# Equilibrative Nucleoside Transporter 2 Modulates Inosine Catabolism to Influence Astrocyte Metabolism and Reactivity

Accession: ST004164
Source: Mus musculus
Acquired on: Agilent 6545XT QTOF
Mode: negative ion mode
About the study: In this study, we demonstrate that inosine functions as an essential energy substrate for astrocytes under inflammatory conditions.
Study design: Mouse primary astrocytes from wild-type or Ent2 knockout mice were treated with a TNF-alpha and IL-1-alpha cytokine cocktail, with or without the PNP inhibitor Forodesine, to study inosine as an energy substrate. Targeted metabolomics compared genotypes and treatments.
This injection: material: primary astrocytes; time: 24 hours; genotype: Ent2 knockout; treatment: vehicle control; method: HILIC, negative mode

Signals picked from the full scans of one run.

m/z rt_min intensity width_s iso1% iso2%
435.1 11.54 3.1e3 95 - -
456.1 11.55 5.7e2 25 - -
550.4 11.55 5.1e2 45 - -
301.0 11.55 4.9e2 17 - -
423.1 11.55 4.4e2 10 - -
304.0 11.55 3.9e2 10 - -
417.1 11.55 7.2e2 103 - -
120.0 11.55 6.5e2 24 - -
469.4 11.56 5.8e2 40 - -
312.0 11.56 5.0e2 10 - -
147.0 11.57 1.0e3 87 - -
489.4 11.57 6.8e2 41 - -
468.7 11.57 5.6e2 47 - -
471.6 11.57 5.0e2 9 - -
617.1 11.59 5.2e2 51 - -
78.9 11.59 4.6e2 59 - -
456.4 11.60 4.3e2 20 - -
329.1 11.60 3.9e2 28 - -
483.4 11.60 1.0e3 74 49 -
382.1 11.60 4.4e2 28 - -
440.6 11.60 3.9e2 6 - -
469.1 11.61 6.3e2 51 - -
467.3 11.61 4.9e2 8 - -
462.6 11.61 3.9e2 17 - -
451.8 11.61 3.8e2 9 - -
466.9 11.64 6.3e2 26 - -
544.8 11.64 6.0e2 72 - -
550.1 11.65 5.0e2 38 - -
451.8 11.65 4.5e2 15 - -
147.0 11.66 1.1e3 100 - -
373.1 11.67 3.9e2 43 - -
484.1 11.68 8.3e2 68 - -
463.0 11.68 7.2e2 11 - -
79.0 11.69 4.5e2 5 - -
460.1 11.69 3.7e2 18 - -
411.1 11.69 3.7e2 5 - -
252.0 11.70 9.8e2 55 - -
344.0 11.70 4.5e2 47 - -
469.4 11.70 4.4e2 12 - -
617.1 11.71 5.7e2 36 - -
234.0 11.74 8.5e2 5 - -
451.5 11.74 4.7e2 25 - -
463.1 11.75 7.5e2 3 - -
483.7 11.76 1.1e3 76 - -
463.4 11.76 4.0e2 8 - -
471.4 11.79 4.5e2 13 - -
623.1 11.80 4.6e2 34 - -
545.1 11.80 3.9e2 43 - -
478.1 11.80 7.9e2 66 - -
456.1 11.80 5.4e2 20 - -
467.2 11.81 7.1e2 12 - -
463.4 11.83 4.6e2 32 - -
272.1 11.83 4.2e2 26 - -
544.1 11.83 3.9e2 13 - -
463.0 11.85 6.3e2 5 - -
477.4 11.87 4.5e2 43 - -
467.5 11.90 4.3e2 5 - -
483.1 11.90 3.9e2 50 - -
469.4 11.91 4.1e2 16 - -
467.0 11.92 5.6e2 12 - -
79.0 11.93 4.5e2 11 - -
419.1 11.93 3.9e2 4 - -
120.0 11.98 4.3e2 16 - -
146.0 12.05 1.2e4 268 - -
478.4 12.06 4.3e2 46 - -
477.7 12.07 9.1e2 90 - -
260.1 12.07 3.7e2 10 - -
85.0 12.08 5.0e2 67 - -
467.3 12.10 4.3e2 14 - -
467.2 12.11 5.8e2 27 - -
456.1 12.14 4.7e2 21 - -
451.6 12.16 3.9e2 8 - -
462.6 12.18 4.1e2 25 - -
100.9 12.21 5.9e3 63 - -
83.0 12.21 1.3e3 59 - -
617.4 12.21 3.8e2 3 - -
463.1 12.23 4.9e2 4 - -
98.9 12.25 2.2e4 64 - -
489.7 12.25 4.2e2 7 - -
463.0 12.32 5.5e2 8 - -
463.1 12.35 5.0e2 9 - -
617.1 12.47 3.7e2 28 - -
463.0 12.52 4.8e2 7 - -
66.0 12.67 1.4e3 64 - -
99.0 12.68 3.9e2 9 - -
190.0 12.69 5.5e3 135 - -
463.0 12.70 4.2e2 4 - -
608.1 12.78 3.8e2 6 - -
234.0 12.89 1.7e3 99 - -
257.9 13.02 3.9e2 8 - -
80.9 13.13 4.1e2 66 - -
147.0 13.38 7.7e2 12 - -
157.0 13.49 3.7e2 18 - -
73.0 13.53 4.6e2 166 - -
99.0 13.59 4.6e2 78 - -
80.9 13.59 4.3e2 3 - -
157.0 14.68 4.1e2 90 - -
99.0 15.10 4.4e2 32 - -
283.3 15.63 3.8e2 17 - -
69.0 15.80 4.2e2 5 - -
